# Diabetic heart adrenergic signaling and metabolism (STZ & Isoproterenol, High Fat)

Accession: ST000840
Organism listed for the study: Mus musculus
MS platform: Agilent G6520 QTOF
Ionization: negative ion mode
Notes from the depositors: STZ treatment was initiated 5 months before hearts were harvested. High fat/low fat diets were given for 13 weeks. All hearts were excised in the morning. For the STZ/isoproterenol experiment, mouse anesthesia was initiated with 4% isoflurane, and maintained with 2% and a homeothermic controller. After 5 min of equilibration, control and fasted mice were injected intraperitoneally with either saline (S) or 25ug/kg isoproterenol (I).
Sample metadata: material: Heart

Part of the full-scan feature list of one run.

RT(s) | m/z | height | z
603 | 325.029 | 1.8e3 | -
611 | 141.017 | 4.8e3 | -
611 | 233.000 | 1.4e3 | -
613 | 246.898 | 1.6e3 | -
614 | 188.940 | 2.6e3 | -
620 | 197.806 | 1.4e3 | -
633 | 405.157 | 1.6e3 | -
649 | 176.983 | 1.3e3 | -
664 | 405.158 | 1.4e3 | -
677 | 249.038 | 1.7e3 | -
684 | 195.811 | 1.8e3 | -
689 | 325.029 | 2.5e3 | -
696 | 283.264 | 1.5e3 | -
699 | 442.137 | 1.7e3 | -
702 | 247.043 | 4.1e3 | -
712 | 274.053 | 2.3e3 | -
712 | 197.808 | 2.2e3 | -
717 | 162.840 | 1.4e3 | -
719 | 233.925 | 1.4e3 | -
726 | 325.026 | 2.5e3 | -
730 | 176.046 | 1.3e3 | -
731 | 249.039 | 1.4e3 | -
732 | 345.091 | 2.1e3 | -
744 | 249.038 | 1.4e3 | -
746 | 325.025 | 2.6e3 | 1
770 | 447.274 | 1.3e3 | -
772 | 116.965 | 1.4e3 | -
782 | 197.807 | 1.5e3 | -
784 | 421.227 | 1.3e3 | -
799 | 196.904 | 1.5e3 | -
806 | 283.264 | 1.6e3 | -
807 | 407.281 | 1.6e3 | -
812 | 489.280 | 1.3e3 | -
813 | 345.093 | 1.5e3 | -
818 | 160.843 | 1.4e3 | -
827 | 176.897 | 1.5e3 | -
828 | 503.276 | 1.3e3 | -
834 | 461.276 | 1.7e3 | -
843 | 195.907 | 1.3e3 | -
844 | 461.280 | 1.7e3 | -
851 | 255.235 | 1.5e3 | -
855 | 345.093 | 1.4e3 | -
859 | 540.055 | 1.0e4 | 1
862 | 247.045 | 1.7e3 | -
868 | 195.813 | 1.3e3 | -
873 | 198.956 | 1.4e3 | -
874 | 345.089 | 1.3e3 | -
877 | 255.232 | 1.4e3 | -
878 | 194.907 | 5.9e3 | -
878 | 176.899 | 1.4e3 | -
882 | 345.091 | 1.5e3 | -
887 | 434.297 | 1.3e3 | -
900 | 447.276 | 1.8e3 | -
905 | 441.133 | 1.4e3 | -
911 | 938.005 | 2.0e3 | -
922 | 581.368 | 1.3e3 | 1
924 | 176.897 | 1.4e3 | -
932 | 272.885 | 2.6e3 | -
940 | 463.275 | 1.5e3 | -
941 | 136.891 | 1.3e3 | -
943 | 463.275 | 1.4e3 | -
946 | 364.890 | 1.9e3 | -
950 | 306.077 | 1.4e3 | -
953 | 345.090 | 1.4e3 | -
956 | 488.285 | 1.6e3 | -
962 | 173.958 | 1.5e3 | -
964 | 489.280 | 2.2e3 | -
970 | 581.368 | 1.4e3 | -
983 | 449.291 | 1.9e3 | -
984 | 447.275 | 1.8e3 | 1
984 | 983.991 | 1.3e3 | -
995 | 247.043 | 1.9e3 | -
995 | 176.898 | 1.3e3 | -
1011 | 487.284 | 3.2e3 | -
1021 | 435.284 | 1.4e3 | -
1025 | 297.823 | 1.3e3 | -
1026 | 390.255 | 1.4e3 | -
1030 | 268.902 | 1.6e3 | -
1033 | 433.297 | 5.5e3 | -
1045 | 312.907 | 1.4e3 | -
1048 | 274.882 | 1.3e3 | -
1049 | 272.884 | 2.6e3 | -
1051 | 325.024 | 2.0e3 | 1
1054 | 208.935 | 8.7e3 | -
1056 | 198.955 | 2.1e3 | -
1059 | 274.881 | 1.5e3 | -
1061 | 463.274 | 1.8e3 | -
1063 | 503.278 | 1.5e3 | -
1067 | 286.913 | 1.3e4 | -
1072 | 463.270 | 1.8e3 | -
1072 | 435.284 | 1.4e3 | 1
1074 | 434.298 | 1.9e3 | -
1078 | 828.991 | 1.3e3 | -
1080 | 234.923 | 5.6e3 | -
1080 | 210.933 | 4.0e3 | -
1080 | 268.902 | 1.8e3 | -
1081 | 287.913 | 2.5e3 | -
1082 | 461.273 | 3.6e3 | -
1082 | 488.286 | 1.3e3 | -
1086 | 275.221 | 1.3e3 | -
1087 | 366.888 | 1.7e3 | -
1088 | 274.882 | 1.4e3 | 1
1089 | 408.283 | 1.7e3 | -
1091 | 255.233 | 1.3e3 | -
1095 | 233.925 | 6.1e3 | -
1096 | 407.281 | 5.7e3 | -
1096 | 136.937 | 3.3e3 | -
1098 | 329.031 | 2.5e3 | -
1099 | 288.910 | 6.6e3 | -
1103 | 232.925 | 3.6e4 | -
1105 | 983.998 | 1.7e3 | -
1106 | 257.925 | 1.4e3 | -
1109 | 207.070 | 2.1e3 | -
1109 | 275.221 | 1.4e3 | -
1111 | 196.904 | 2.7e3 | -
1112 | 214.915 | 2.9e3 | -
1115 | 364.890 | 2.8e3 | 1
1117 | 292.892 | 5.2e3 | -
1117 | 325.027 | 1.4e3 | -
1119 | 173.958 | 1.8e3 | -
1120 | 174.957 | 1.5e3 | -
1121 | 289.910 | 1.3e3 | -
1122 | 503.277 | 1.5e3 | -
1123 | 258.922 | 4.3e3 | -
1125 | 293.891 | 1.3e3 | -
1126 | 154.948 | 8.3e3 | -
1126 | 310.903 | 3.2e3 | -
1127 | 336.899 | 2.8e3 | -
1128 | 172.958 | 1.3e4 | -
1133 | 198.969 | 2.3e3 | -
1134 | 407.294 | 4.6e3 | -
1134 | 449.301 | 1.7e3 | -
1134 | 237.003 | 1.5e3 | -
1135 | 137.042 | 3.9e4 | -
1135 | 172.973 | 1.2e4 | -
1135 | 115.017 | 3.7e3 | -
1135 | 240.020 | 1.6e3 | -
1135 | 312.922 | 1.3e3 | -
1136 | 119.036 | 1.4e4 | -
1136 | 133.029 | 9.0e3 | 1
1136 | 241.017 | 6.1e3 | -
1136 | 318.994 | 5.3e3 | 1
1136 | 173.973 | 1.5e3 | -
1136 | 317.998 | 1.5e3 | -
1136 | 396.970 | 1.3e3 | -
1137 | 233.940 | 4.1e3 | -
1137 | 461.283 | 3.0e3 | 1
1137 | 122.982 | 1.5e3 | -
1138 | 174.971 | 1.3e3 | -
1139 | 288.923 | 5.3e3 | -
1139 | 134.908 | 1.8e3 | -
1141 | 487.294 | 2.8e3 | -
1141 | 434.310 | 1.6e3 | -
1143 | 433.297 | 4.3e3 | -
1144 | 336.901 | 2.7e3 | -
1144 | 463.271 | 1.6e3 | -
1144 | 408.282 | 1.5e3 | -
1146 | 287.913 | 2.3e3 | -
1147 | 489.280 | 1.9e3 | -
1147 | 366.889 | 1.7e3 | -
1148 | 208.935 | 8.2e3 | -
1148 | 407.281 | 4.7e3 | -
1149 | 461.272 | 3.2e3 | -
1150 | 229.013 | 1.7e3 | -
1151 | 171.007 | 2.9e3 | -
1152 | 138.973 | 2.0e3 | -
1154 | 265.043 | 1.1e4 | -
1154 | 259.023 | 2.6e3 | -
1154 | 96.970 | 1.5e3 | -
1156 | 289.035 | 2.8e3 | -
1157 | 288.911 | 5.9e3 | -
1158 | 784.149 | 5.9e3 | 1
1158 | 174.956 | 1.6e3 | -
1164 | 252.916 | 2.1e3 | -
1164 | 273.884 | 1.5e3 | -
1164 | 176.902 | 1.5e3 | -
1164 | 434.298 | 1.4e3 | -
1165 | 118.943 | 4.1e3 | -
1165 | 176.897 | 1.5e3 | -
1165 | 263.008 | 1.5e3 | -
1166 | 195.907 | 1.3e3 | -
1167 | 274.886 | 1.3e3 | -
1170 | 309.102 | 1.5e3 | -
1171 | 348.913 | 1.3e3 | -
1172 | 288.945 | 1.2e4 | -
1172 | 270.938 | 2.6e3 | -
1172 | 197.958 | 1.4e3 | -
1172 | 444.903 | 1.3e3 | -
1173 | 198.955 | 4.8e3 | -
1173 | 366.924 | 4.6e3 | 1
1178 | 447.275 | 1.4e3 | -
1180 | 268.902 | 1.5e3 | -
1181 | 287.918 | 2.2e3 | -
1190 | 346.057 | 6.3e3 | 1
1191 | 361.076 | 2.4e4 | -
1191 | 360.075 | 3.0e3 | -
1191 | 383.057 | 1.5e3 | -
1199 | 293.894 | 1.3e3 | -
1203 | 112.938 | 3.5e3 | -
1206 | 366.890 | 1.9e3 | 1
1207 | 121.030 | 2.3e3 | -
1207 | 165.020 | 1.4e3 | -
1209 | 286.913 | 1.3e4 | -
1210 | 232.925 | 3.7e4 | -
1210 | 294.891 | 1.3e3 | -
1212 | 233.925 | 6.9e3 | -
1212 | 288.911 | 6.7e3 | -
1215 | 335.903 | 1.3e3 | -
1216 | 234.923 | 6.2e3 | -
1216 | 364.890 | 3.3e3 | -
1218 | 116.963 | 1.4e3 | -
1219 | 293.891 | 1.3e3 | -
1226 | 449.291 | 1.4e3 | -
1226 | 263.006 | 1.4e3 | -
1226 | 255.233 | 1.3e3 | -
1228 | 210.932 | 3.7e3 | -
1235 | 275.221 | 1.3e3 | -
1243 | 292.892 | 6.1e3 | -
1244 | 310.903 | 3.5e3 | -
1250 | 293.891 | 1.5e3 | -
1252 | 362.052 | 4.2e3 | 1
1255 | 337.899 | 1.3e3 | -
1256 | 136.892 | 2.2e3 | -
1257 | 116.960 | 1.4e3 | -
1258 | 194.907 | 1.7e4 | -
1258 | 272.884 | 1.2e4 | -
1258 | 134.895 | 5.9e3 | -
1258 | 350.861 | 3.0e3 | 1
1259 | 176.897 | 3.7e3 | -
1259 | 116.930 | 3.2e3 | -
1259 | 274.882 | 2.8e3 | -
1259 | 273.884 | 2.6e3 | -
1260 | 195.907 | 3.3e3 | -
1263 | 196.905 | 3.0e3 | 1
1268 | 116.962 | 1.4e3 | -
1284 | 311.907 | 1.5e3 | -
1289 | 214.915 | 3.1e3 | -
1290 | 370.869 | 1.4e3 | -
1300 | 293.892 | 1.5e3 | -
1305 | 275.019 | 2.9e3 | -
1324 | 194.913 | 3.5e3 | -
1326 | 742.067 | 3.5e3 | 1
1326 | 620.021 | 2.3e3 | 1
1328 | 134.037 | 1.4e3 | -
1329 | 301.014 | 1.0e4 | 1
1329 | 377.995 | 5.3e3 | -
1329 | 450.949 | 2.2e3 | 1
1329 | 196.036 | 1.4e3 | -
1330 | 197.040 | 3.5e4 | -
1330 | 378.992 | 2.2e4 | 1
1330 | 191.020 | 1.8e4 | 1
1330 | 372.972 | 1.1e4 | 1
1330 | 116.026 | 8.3e3 | -
1330 | 294.994 | 5.2e3 | 1
1330 | 111.009 | 4.7e3 | 1
1331 | 456.969 | 3.9e3 | -
1331 | 371.976 | 2.6e3 | -
1331 | 300.017 | 2.3e3 | -
1331 | 293.998 | 1.5e3 | -
1331 | 417.098 | 1.5e3 | -
1331 | 455.971 | 1.3e3 | -
1339 | 461.267 | 1.3e3 | -
1341 | 966.000 | 1.9e3 | -
1361 | 194.912 | 3.7e3 | -
1365 | 335.903 | 1.8e3 | -
1367 | 257.927 | 2.0e3 | -
1372 | 487.284 | 1.3e3 | -
1373 | 246.959 | 1.5e3 | -
1374 | 324.937 | 5.0e3 | 1
1374 | 78.960 | 3.0e3 | -
1374 | 156.947 | 2.1e3 | -
1374 | 150.972 | 1.9e3 | -
1374 | 166.975 | 1.6e3 | -
1374 | 480.891 | 1.5e3 | -
1375 | 168.982 | 5.6e3 | -
1376 | 402.914 | 2.8e3 | -
1376 | 228.947 | 1.4e3 | -
1383 | 194.907 | 3.1e3 | 1
1384 | 314.907 | 1.3e3 | -
1384 | 350.861 | 1.3e3 | -
1386 | 293.893 | 1.3e3 | -
1391 | 194.935 | 2.3e3 | -
1392 | 366.889 | 1.6e3 | -
1399 | 314.905 | 1.5e3 | -
1402 | 259.922 | 2.0e3 | -
1415 | 194.907 | 3.0e3 | -
1415 | 194.935 | 2.3e3 | -
1416 | 938.005 | 1.4e3 | -
1420 | 352.859 | 1.5e3 | -
1423 | 426.023 | 3.5e3 | -
1432 | 343.998 | 1.4e3 | -
1433 | 366.889 | 1.3e3 | -
1434 | 345.008 | 4.3e3 | -
1434 | 338.990 | 1.8e3 | -
1437 | 174.956 | 2.6e3 | -
1449 | 330.919 | 1.4e3 | -
1457 | 194.921 | 2.5e3 | -
1462 | 260.920 | 1.7e3 | -
1462 | 318.886 | 1.4e3 | -
1463 | 395.868 | 1.8e3 | -
1466 | 314.907 | 1.5e3 | -
1469 | 259.921 | 1.9e3 | -
1476 | 440.873 | 1.6e3 | -
1479 | 257.925 | 3.1e3 | -
1479 | 293.892 | 1.4e3 | -
1482 | 194.924 | 2.3e3 | -
1485 | 116.962 | 2.5e3 | -
1486 | 194.935 | 2.1e3 | -
1490 | 330.919 | 1.6e3 | -
1492 | 397.866 | 1.6e3 | -
1501 | 194.907 | 2.9e3 | -
1501 | 442.018 | 2.4e3 | 1
1502 | 403.557 | 2.4e3 | -
1505 | 808.117 | 3.8e3 | 1
1505 | 263.006 | 3.2e3 | -
1506 | 156.948 | 2.0e3 | -
1508 | 194.920 | 2.6e3 | -
1508 | 318.888 | 1.3e3 | -
1510 | 155.948 | 2.0e3 | -
1513 | 136.937 | 5.3e3 | -
1513 | 335.903 | 2.7e3 | -
1514 | 294.891 | 1.3e3 | -
1517 | 474.843 | 1.7e3 | -
1523 | 350.862 | 1.4e3 | -
1534 | 194.922 | 2.3e3 | -
1535 | 337.899 | 2.3e3 | -
1540 | 233.044 | 1.4e3 | -
1542 | 311.907 | 1.6e3 | -
1543 | 352.858 | 1.3e3 | -
1545 | 314.906 | 1.7e3 | -
1549 | 336.899 | 7.9e3 | -
1549 | 198.955 | 2.6e3 | -
1554 | 318.885 | 1.3e3 | -
1556 | 398.863 | 1.5e3 | -
1557 | 396.866 | 4.6e3 | -
1557 | 194.923 | 2.4e3 | -
1558 | 154.948 | 1.5e4 | -
1559 | 172.958 | 2.2e4 | -
1561 | 173.958 | 2.9e3 | -
1561 | 440.873 | 1.6e3 | -
1561 | 352.858 | 1.4e3 | -
1563 | 258.922 | 9.8e3 | -
1563 | 260.920 | 1.6e3 | -
1564 | 338.897 | 2.0e3 | -
1565 | 274.882 | 2.0e3 | -
1566 | 312.908 | 3.1e3 | -
1568 | 259.922 | 2.1e3 | -
1572 | 116.963 | 2.3e3 | -
1572 | 259.923 | 2.2e3 | -
1573 | 395.869 | 1.3e3 | -
1586 | 432.266 | 2.1e3 | -
1588 | 366.889 | 1.3e3 | -
1589 | 214.915 | 3.0e3 | -
1590 | 196.905 | 2.2e3 | -
1590 | 475.298 | 1.4e3 | -
1591 | 473.284 | 1.8e3 | -
1591 | 681.358 | 1.4e3 | -
1592 | 727.356 | 1.5e3 | 1
1592 | 515.289 | 1.3e3 | -
1593 | 607.380 | 2.5e3 | -
1593 | 661.371 | 1.8e3 | -
1593 | 619.341 | 1.4e3 | 1
1594 | 663.357 | 1.6e3 | -
1595 | 503.278 | 1.9e3 | -
1596 | 461.279 | 3.0e3 | -
1596 | 416.270 | 2.0e3 | 1
1596 | 697.352 | 1.7e3 | -
1596 | 591.331 | 1.7e3 | -
1596 | 247.045 | 1.4e3 | -
1597 | 673.366 | 2.6e3 | -
1597 | 635.362 | 1.8e3 | -
1597 | 753.378 | 1.6e3 | -
1597 | 675.361 | 1.5e3 | -
1597 | 697.362 | 1.4e3 | -
1597 | 671.346 | 1.4e3 | 1
1598 | 643.363 | 2.2e3 | -
1598 | 617.352 | 2.1e3 | -
1598 | 174.059 | 1.5e3 | -
1599 | 699.383 | 2.9e3 | -
1599 | 581.368 | 2.4e3 | -
1599 | 390.255 | 1.8e3 | -
1599 | 701.382 | 1.6e3 | -
1599 | 645.359 | 1.5e3 | -
1599 | 755.401 | 1.4e3 | -
1600 | 433.297 | 6.8e3 | 1
1602 | 407.281 | 3.8e3 | -
1602 | 735.368 | 1.3e3 | -
1602 | 709.355 | 1.3e3 | -
1603 | 447.276 | 2.6e3 | -
1603 | 311.909 | 1.3e3 | -
1604 | 487.284 | 3.7e3 | 1
1604 | 475.303 | 1.6e3 | -
1604 | 635.358 | 1.4e3 | -
1605 | 449.291 | 2.3e3 | -
1605 | 242.178 | 1.6e3 | -
1605 | 435.282 | 1.6e3 | -
1606 | 591.337 | 1.9e3 | -
1606 | 459.307 | 1.9e3 | -
1606 | 463.277 | 1.7e3 | -
1607 | 309.103 | 1.8e3 | -
